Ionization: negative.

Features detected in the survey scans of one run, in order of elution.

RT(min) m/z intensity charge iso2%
4.98 617.061 3.5e1 - -
4.98 465.946 2.0e1 - -
4.98 713.159 1.4e1 - -
4.99 716.033 5.1e1 - -
4.99 1127.057 5.0e1 - -
4.99 518.130 4.4e1 - -
4.99 143.953 4.0e1 - -
4.99 231.936 3.8e1 - -
4.99 743.110 3.3e1 - -
4.99 1074.115 3.3e1 - -
4.99 463.933 3.3e1 - -
4.99 1097.099 3.0e1 - -
4.99 116.007 2.9e1 - -
4.99 700.106 2.7e1 - -
4.99 1129.074 2.3e1 - -
4.99 1058.187 9.1e0 - -
5.00 695.134 5.9e1 - -
5.00 392.992 5.0e1 - -
5.00 633.213 2.7e1 - -
5.00 151.044 2.3e1 - -
5.00 1096.109 2.3e1 - -
5.00 960.343 1.3e1 - -
5.01 134.022 5.6e1 - -
5.01 719.083 3.3e1 - -
5.01 393.997 2.2e1 - -
5.01 463.122 1.6e1 - -
5.01 478.076 1.4e1 - -
5.01 1197.270 3.3e1 - -
5.01 379.032 1.6e1 - -
5.03 567.127 3.4e1 - -
5.04 567.137 2.9e1 - -
5.04 807.291 1.9e1 - -
5.04 595.257 7.1e0 - -
5.05 100.933 1.1e1 - -
5.05 178.977 1.0e1 - -
5.05 146.938 9.3e0 - -
5.06 753.218 3.6e1 - -
5.06 577.149 2.2e1 - -
5.08 505.132 2.0e1 - -
5.09 732.064 2.8e1 - -
5.10 389.123 4.9e1 - -
5.10 925.343 1.1e1 - -
5.11 731.215 1.1e1 - -
5.12 163.041 2.6e1 - -
5.12 760.252 4.6e0 - -
5.13 416.102 4.8e1 - -
5.13 206.978 2.6e1 - -
5.13 579.108 1.7e1 - -
5.14 427.195 4.7e1 - -
5.14 514.114 2.9e1 - -
5.15 137.010 4.8e1 - -
5.15 409.185 4.7e1 - -
5.15 415.189 2.7e1 - -
5.15 189.019 1.3e1 - -
5.16 103.925 1.3e1 - -
5.16 162.987 1.2e1 - -
5.17 561.120 2.2e1 - -
5.17 823.287 1.8e1 - -
5.17 301.113 1.6e1 - -
5.18 174.880 9.3e0 - -
5.19 354.106 2.1e1 - -
5.19 206.972 1.7e1 - -
5.19 445.116 1.4e1 - -
5.19 509.243 1.2e1 - -
5.20 371.113 5.0e1 - -
5.20 183.015 1.7e1 - -
5.20 134.988 1.2e1 - -
5.21 632.083 2.7e1 - -
5.23 859.149 6.1e0 - -
5.23 795.290 6.1e0 - -
5.23 146.944 1.4e1 - -
5.23 349.191 1.1e1 - -
5.24 535.316 2.8e1 - -
5.24 102.948 2.5e1 - -
5.26 492.116 6.1e0 - -
5.27 223.063 5.5e1 - -
5.27 577.148 2.9e1 - -
5.27 385.154 2.8e1 - -
5.27 877.257 7.1e0 - -
5.28 325.017 1.2e1 - -
5.29 653.125 1.7e1 - -
5.29 808.324 1.1e1 - -
5.29 190.928 7.1e0 - -
5.29 753.228 2.6e1 - -
5.29 119.051 9.1e0 - -
5.29 530.072 9.1e0 - -
5.30 577.004 2.9e1 - -
5.31 759.237 2.4e1 - -
5.31 152.900 8.1e0 - -
5.31 621.335 5.1e0 - -
5.33 746.314 2.1e1 - -
5.34 533.078 2.6e1 - -
5.34 875.260 2.2e1 - -
5.34 764.248 1.1e1 - -
5.34 117.931 1.5e1 - -
5.34 547.210 7.1e0 - -
5.34 983.329 6.1e0 - -
5.35 445.106 1.0e1 - -
5.36 115.923 1.8e1 - -
5.36 579.123 1.2e1 - -
